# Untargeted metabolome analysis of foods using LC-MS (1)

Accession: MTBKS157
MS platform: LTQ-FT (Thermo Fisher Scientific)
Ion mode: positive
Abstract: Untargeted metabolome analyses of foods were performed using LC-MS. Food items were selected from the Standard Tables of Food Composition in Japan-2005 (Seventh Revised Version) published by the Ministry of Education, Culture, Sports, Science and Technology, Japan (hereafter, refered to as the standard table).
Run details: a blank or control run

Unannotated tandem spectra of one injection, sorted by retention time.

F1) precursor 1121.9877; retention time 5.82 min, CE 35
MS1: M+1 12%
m/z,rel_int %
991.4336,4.8
990.8224,14.0
990.0854,100.0
970.4688,5.3
891.0220,17.6
889.9814,42.5
878.9000,4.9
878.0331,42.5
790.1224,5.6
779.3765,5.0
778.2210,8.0
766.1686,4.7
758.0347,2.7
678.3696,2.8
667.1526,5.8
653.9611,11.6
564.8336,3.4

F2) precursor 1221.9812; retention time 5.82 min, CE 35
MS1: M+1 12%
m/z,rel_int %
1108.0157,12.3
1090.9434,19.8
1090.0021,100.0
1069.9006,5.1
998.3184,4.5
991.0837,5.1
990.0376,70.9
980.2827,11.1
979.1573,6.7
978.1412,30.5
890.0565,11.4
879.0269,9.4
878.0529,37.7
866.3259,4.7
779.3363,8.7
778.0183,10.6
766.3633,4.1
744.0712,6.6

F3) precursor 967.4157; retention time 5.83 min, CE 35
m/z,rel_int %
887.8812,64.2
816.6458,100.0
772.8792,29.2
739.0665,61.9
630.1171,73.9
497.4714,32.5

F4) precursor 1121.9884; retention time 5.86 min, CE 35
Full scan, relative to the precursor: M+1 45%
m/z,rel_int %
1063.0205,6.7
991.0808,31.2
989.9974,100.0
970.1681,10.0
891.1683,7.2
890.1852,64.6
878.9740,12.9
878.1306,36.0
858.1138,5.4
791.0700,4.2
790.3477,5.0
779.1796,6.4
778.0680,29.1
767.2468,3.7
766.1310,4.7
746.2824,4.4
678.0895,6.0
646.0879,6.5

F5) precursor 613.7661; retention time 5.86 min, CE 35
m/z,rel_int %
547.7884,100.0

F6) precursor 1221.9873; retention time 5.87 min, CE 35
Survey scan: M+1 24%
m/z,rel_int %
1090.9440,18.4
1090.0146,100.0
1070.2648,4.2
991.4727,3.6
990.7242,3.8
990.0432,67.7
979.2606,6.9
978.4304,21.6
959.3256,4.7
890.1843,10.8
879.2334,13.0
878.1409,25.8
865.7083,5.0
779.1958,12.8
778.2565,12.0
765.9862,7.2
666.4022,4.6
393.7797,4.7

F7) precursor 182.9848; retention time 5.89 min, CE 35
m/z,rel_int %
141.8727,100.0

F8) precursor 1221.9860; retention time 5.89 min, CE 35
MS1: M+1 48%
m/z,rel_int %
1091.1851,14.9
1090.1143,100.0
991.2671,6.9
990.1904,54.9
979.1328,7.8
978.1195,18.0
969.8958,2.2
891.2659,4.0
890.0424,33.5
879.2983,4.1
878.0363,25.7
866.3538,6.4
858.0575,5.1
767.0070,2.1
646.3008,2.6
566.0348,3.3
534.2234,3.9

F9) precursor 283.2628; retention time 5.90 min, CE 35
m/z,rel_int %
267.2734,5.5
265.2569,100.0
255.2211,6.7
242.0338,23.9
238.9421,8.3
237.2026,13.0
225.1624,7.6
199.1111,19.9
195.0713,7.2
184.8858,6.2
177.1491,12.9
149.1970,9.8
127.0786,6.7
121.0056,3.7
111.0215,5.2
109.0618,7.9
94.9092,7.3
93.0183,4.8

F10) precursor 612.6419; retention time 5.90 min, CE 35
m/z,rel_int %
582.9382,40.4
576.9279,14.9
558.2717,100.0
551.6736,29.1
548.9317,40.7
390.4139,21.6
363.8203,10.8
357.2012,42.9

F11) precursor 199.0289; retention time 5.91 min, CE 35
m/z,rel_int %
182.1373,2.3
181.1575,12.3
163.0457,4.1
157.9753,100.0
135.0278,3.3
122.8980,2.2
121.0956,7.7
114.0453,10.6
111.0059,15.6
108.1165,3.3
96.9969,13.9
94.9051,8.4
86.0932,5.2
78.9814,4.5
69.0617,6.9

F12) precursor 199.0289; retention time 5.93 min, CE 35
m/z,rel_int %
181.2125,4.7
163.0740,2.0
157.9344,100.0
135.0918,2.8
121.0837,10.4
114.0113,9.3
110.9484,16.7
104.9718,3.5
99.0056,7.6
97.0061,14.3
95.9681,5.8
94.8806,11.3
93.0919,16.4
85.8887,4.5
79.0937,2.0

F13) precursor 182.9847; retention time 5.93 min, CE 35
m/z,rel_int %
141.9046,100.0

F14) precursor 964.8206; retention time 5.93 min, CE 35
m/z,rel_int %
870.9036,100.0
335.0284,57.6

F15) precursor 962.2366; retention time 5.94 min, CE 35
m/z,rel_int %
926.6406,100.0

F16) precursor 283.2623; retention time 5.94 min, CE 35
m/z,rel_int %
265.8406,15.8
265.1358,100.0
247.1426,65.6
242.9399,3.2
241.9024,39.0
241.0186,29.0
237.0458,9.7
224.9181,5.1
223.1672,5.2
220.8042,3.4
213.1781,11.7
198.7727,10.8
155.0373,4.4
137.8369,3.4
134.9753,8.2
132.9809,9.1
121.0845,6.3
83.0467,5.3

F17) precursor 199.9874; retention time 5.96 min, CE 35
m/z,rel_int %
182.1121,2.1
158.8293,100.0

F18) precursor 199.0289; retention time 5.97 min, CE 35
m/z,rel_int %
186.7908,5.3
180.9616,10.1
158.0179,100.0
149.9096,3.9
128.1693,2.8
122.1554,5.0
114.1308,4.2
110.9190,7.4
107.0609,9.5
100.0663,4.0
98.0901,4.4
94.8933,4.4
93.0334,4.9
86.1208,2.5
83.0058,10.2
80.9049,3.7
70.9862,4.2
66.9573,4.1

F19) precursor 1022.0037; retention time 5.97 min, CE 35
m/z,rel_int %
1010.8884,8.7
1007.6558,14.0
968.2573,9.4
891.2230,2.7
890.1572,100.0
790.1208,10.6
779.0460,3.8
778.2275,35.2
755.8074,5.7
677.9767,13.7
667.2246,2.1
658.6188,2.2
646.3560,3.7
573.9454,5.1
563.9550,4.3
554.0907,6.3
430.1585,3.8

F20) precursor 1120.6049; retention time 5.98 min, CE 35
m/z,rel_int %
1095.4741,43.9
990.1516,100.0
914.8334,23.8
890.0417,16.8
879.1473,18.6
878.2578,19.0
666.2185,13.1
451.7014,8.2

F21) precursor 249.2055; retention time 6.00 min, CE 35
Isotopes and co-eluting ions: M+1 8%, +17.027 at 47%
m/z,rel_int %
230.9972,13.7
221.1332,3.5
203.1478,2.5
174.9460,9.6
172.8781,100.0
116.8802,13.5
114.8765,28.7

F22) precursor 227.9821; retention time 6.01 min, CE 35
m/z,rel_int %
186.9696,100.0

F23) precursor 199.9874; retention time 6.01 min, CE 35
m/z,rel_int %
158.8047,100.0

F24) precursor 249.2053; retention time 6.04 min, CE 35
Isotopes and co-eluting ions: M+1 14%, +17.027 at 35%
m/z,rel_int %
230.9207,14.3
220.8134,4.0
207.8149,2.6
203.0536,4.3
175.0095,12.7
172.9075,100.0
116.8848,10.6
114.8823,29.6
100.9137,5.8

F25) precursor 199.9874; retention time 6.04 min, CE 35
m/z,rel_int %
158.8194,100.0

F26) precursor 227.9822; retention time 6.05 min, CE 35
m/z,rel_int %
210.1228,2.2
186.8447,100.0

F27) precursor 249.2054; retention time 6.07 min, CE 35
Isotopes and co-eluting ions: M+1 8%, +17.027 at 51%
m/z,rel_int %
230.9626,9.4
221.0355,2.3
208.1365,2.6
203.0433,7.5
174.9263,8.4
172.8905,100.0
116.9146,8.2
100.9803,4.0

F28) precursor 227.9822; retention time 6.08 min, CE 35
m/z,rel_int %
209.8739,2.4
186.9348,100.0

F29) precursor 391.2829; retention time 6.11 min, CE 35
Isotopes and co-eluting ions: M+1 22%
m/z,rel_int %
380.0996,3.1
375.2591,5.8
373.9105,9.4
347.1065,9.2
346.1143,5.3
329.2265,4.2
280.1591,76.1
278.9500,27.7
261.2593,5.8
260.1152,6.7
167.8391,3.1
166.9457,2.4
149.8897,75.3
148.9476,100.0

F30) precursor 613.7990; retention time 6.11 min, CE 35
m/z,rel_int %
585.0043,16.2
560.5167,20.0
542.2311,31.1
472.2856,100.0
453.3510,55.7

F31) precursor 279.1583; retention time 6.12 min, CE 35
m/z,rel_int %
262.1290,4.9
260.9129,11.6
258.8189,2.9
251.9373,3.2
243.2190,4.5
237.1464,4.3
235.1296,4.7
233.0427,4.1
219.2030,2.1
204.8734,100.0
204.1217,9.7
196.8979,2.8
167.0488,22.0
148.9547,20.9
144.8232,9.7
139.0487,6.6
92.8762,6.1

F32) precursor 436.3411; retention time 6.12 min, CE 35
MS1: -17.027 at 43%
m/z,rel_int %
417.6599,2.6
390.9842,100.0
357.1379,2.1
199.2180,2.8
189.0454,2.1

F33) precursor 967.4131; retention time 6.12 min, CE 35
m/z,rel_int %
939.6445,96.9
754.9073,58.2
483.3391,100.0

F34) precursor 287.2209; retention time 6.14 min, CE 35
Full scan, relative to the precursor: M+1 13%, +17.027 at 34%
m/z,rel_int %
270.2862,22.4
269.3122,100.0
255.9495,5.2
246.7738,6.8
245.9582,28.4
241.1367,52.0
224.8566,15.3
207.0538,6.3
198.9797,32.6
191.0006,6.4
186.8940,14.3
163.0190,9.6
161.0682,9.7

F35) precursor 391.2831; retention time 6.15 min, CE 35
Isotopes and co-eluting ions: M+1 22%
m/z,rel_int %
382.9854,15.4
375.3106,5.0
374.2336,3.3
364.7950,7.6
351.0746,2.3
346.1849,7.2
289.2112,2.8
279.9940,75.5
279.1950,16.8
261.7300,10.0
260.7623,26.8
228.1330,8.4
193.8893,3.8
167.8864,9.2
166.9350,40.3
150.0534,58.3
149.0380,100.0

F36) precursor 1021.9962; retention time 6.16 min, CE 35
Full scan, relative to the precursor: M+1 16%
m/z,rel_int %
990.4026,12.2
920.4583,13.0
891.0947,8.5
890.0835,100.0
789.8942,6.1
779.0203,18.1
778.2328,23.3
756.0677,7.2
678.2852,28.8
667.1125,7.4
645.7419,6.9
477.9845,9.7

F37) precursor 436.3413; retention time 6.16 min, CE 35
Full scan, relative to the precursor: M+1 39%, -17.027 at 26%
m/z,rel_int %
424.2582,20.8
415.8819,6.2
395.9358,10.5
394.7968,15.9
391.3348,100.0
390.6782,36.9
359.3035,9.7

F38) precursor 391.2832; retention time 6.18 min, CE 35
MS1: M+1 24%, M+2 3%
m/z,rel_int %
280.1328,81.5
261.9985,82.0
261.2776,75.8
166.8544,40.8
150.0329,85.8
149.0877,100.0

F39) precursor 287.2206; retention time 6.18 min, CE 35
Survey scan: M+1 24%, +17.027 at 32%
m/z,rel_int %
269.8805,2.9
269.1677,100.0
256.2491,5.5
245.9715,27.2
243.7578,19.1
243.0769,10.6
240.7812,10.0
229.2631,11.6
228.1838,4.6
225.0184,10.6
222.8412,8.0
216.9088,8.6
198.9455,19.9
189.1819,12.5
158.8013,3.4
126.9026,4.7
125.1276,2.9
111.0128,3.9

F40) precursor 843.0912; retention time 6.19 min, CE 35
m/z,rel_int %
827.9200,100.0
824.9274,14.6
799.4754,8.9
375.3220,35.1

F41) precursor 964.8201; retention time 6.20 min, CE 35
m/z,rel_int %
940.4205,100.0

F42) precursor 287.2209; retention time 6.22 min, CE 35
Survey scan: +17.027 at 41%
m/z,rel_int %
270.0749,12.9
269.1310,100.0
259.1721,22.7
246.0329,11.7
243.3005,12.7
241.1085,44.1
229.1957,20.6
227.0988,15.8
224.7512,16.8
223.0049,13.3
222.1091,19.9
199.1182,67.4
185.0168,7.9
183.0671,21.6
174.0980,8.6
160.9526,24.9
157.0163,6.7
110.8720,6.9

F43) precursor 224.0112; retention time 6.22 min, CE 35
m/z,rel_int %
207.1940,20.2
205.9969,2.5
200.9902,4.7
193.2285,4.4
182.9412,100.0
181.8368,2.1
179.8711,3.2
178.0443,2.1
167.1291,5.3

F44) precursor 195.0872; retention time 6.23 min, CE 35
m/z,rel_int %
177.0860,7.3
163.1302,2.5
151.1744,3.0
138.9554,2.5
138.0895,100.0
133.0636,6.7
89.0141,4.6

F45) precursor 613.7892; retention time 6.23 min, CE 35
m/z,rel_int %
611.2555,19.4
596.0247,84.7
578.1901,100.0
569.3962,57.1

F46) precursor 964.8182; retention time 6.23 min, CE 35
m/z,rel_int %
947.4225,86.3
941.2225,100.0
734.5317,38.4
345.9498,87.8

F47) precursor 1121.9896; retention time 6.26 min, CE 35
m/z,rel_int %
991.0934,25.9
990.1101,100.0
970.1031,3.0
891.1829,3.5
890.1812,35.7
878.9720,17.0
878.0322,31.3
794.8884,8.2
779.1758,8.1
778.1739,14.6
767.1407,6.0
757.9769,3.6
751.4372,3.1
678.4160,4.9
675.1937,4.2
666.0024,6.1
535.1660,2.5
533.9052,4.1

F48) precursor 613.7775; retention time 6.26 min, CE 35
m/z,rel_int %
596.0692,57.7
576.9958,56.4
515.3452,100.0
355.2783,46.1
289.3140,45.0

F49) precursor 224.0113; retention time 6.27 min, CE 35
m/z,rel_int %
208.1153,3.5
207.1918,31.2
206.2638,8.3
200.7759,6.5
196.1408,2.1
193.1078,3.0
182.9638,100.0
179.8950,5.6

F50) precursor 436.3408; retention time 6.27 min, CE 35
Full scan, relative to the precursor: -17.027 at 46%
m/z,rel_int %
417.7764,9.0
408.8815,4.2
399.8493,8.6
391.0420,100.0
284.8808,2.0

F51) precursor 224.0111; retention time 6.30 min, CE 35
m/z,rel_int %
208.1120,3.7
207.1313,25.5
206.1191,9.2
200.9371,11.0
196.1643,2.5
193.0685,4.0
182.9645,100.0
178.0598,3.1

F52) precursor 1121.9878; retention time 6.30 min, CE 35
m/z,rel_int %
991.1633,18.3
990.1196,100.0
970.2723,5.1
890.1616,35.0
878.9757,24.3
878.1871,27.0
869.9968,10.0
789.9753,10.8
778.0896,6.0
765.9607,12.0
754.1072,6.0
666.1924,5.3
645.8932,3.6
624.2214,3.4
610.0662,7.0
546.3013,3.4
443.1366,5.6
321.9350,5.4

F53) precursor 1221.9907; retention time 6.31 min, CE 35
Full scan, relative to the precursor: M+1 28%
m/z,rel_int %
1091.0486,48.7
1090.0222,79.0
991.0708,15.0
990.1699,100.0
978.9387,34.4
978.1578,23.9
946.2251,11.1
890.2686,38.0
877.9169,28.7
858.0527,18.5
766.1473,12.4
758.4352,6.6
753.7610,15.9
749.5406,6.9
745.7883,8.5
658.1582,8.1
654.9270,8.8
534.1769,7.8

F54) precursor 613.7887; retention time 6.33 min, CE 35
m/z,rel_int %
270.1336,100.0

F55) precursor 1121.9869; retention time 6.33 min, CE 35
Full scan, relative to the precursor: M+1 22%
m/z,rel_int %
991.0953,10.0
990.0870,100.0
970.2051,17.1
890.2601,16.0
880.0758,4.2
879.1569,2.6
878.2614,19.6
870.2411,6.1
826.2687,5.7
790.5223,5.9
785.3227,8.4
778.0845,3.3
678.2633,6.2
667.1235,3.4
654.7681,5.2
646.2806,5.2

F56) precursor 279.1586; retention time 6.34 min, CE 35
m/z,rel_int %
220.9108,4.9
204.8620,100.0
167.0694,9.3
148.9449,17.6

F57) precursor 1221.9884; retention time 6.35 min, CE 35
m/z,rel_int %
1213.6121,11.4
1091.0413,11.9
1090.1135,100.0
1070.0752,14.1
991.0488,16.9
989.8353,30.2
979.1278,5.6
978.0873,23.6
891.2301,5.6
890.1228,9.3
878.9198,5.4
878.2911,10.0
867.8219,6.1
866.0831,7.8
778.2258,7.8
766.1970,7.2
758.0247,7.1
434.0204,4.9

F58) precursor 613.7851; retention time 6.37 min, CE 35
m/z,rel_int %
604.6140,100.0
429.1597,44.3

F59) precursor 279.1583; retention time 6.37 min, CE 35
m/z,rel_int %
255.2481,2.6
251.1070,3.6
243.1670,9.7
237.8706,8.9
235.1225,4.7
233.2928,4.9
221.1000,5.8
204.8760,100.0
204.1998,3.8
192.9313,2.3
166.8788,22.0
152.9593,4.6
151.9629,3.5
151.1586,2.6
148.9764,18.7
113.0038,2.5

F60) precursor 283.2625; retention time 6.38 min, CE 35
m/z,rel_int %
274.8012,13.1
265.2034,100.0
262.8978,8.5
247.0570,46.5
241.9814,57.9
241.1584,16.2
238.7491,7.5
213.0374,8.8
199.1439,10.8
195.0147,7.6
177.0758,13.4
165.0271,15.3
148.9992,6.1
129.1050,9.6
125.0440,7.0
111.1041,9.3
109.1369,15.4
95.0384,15.1
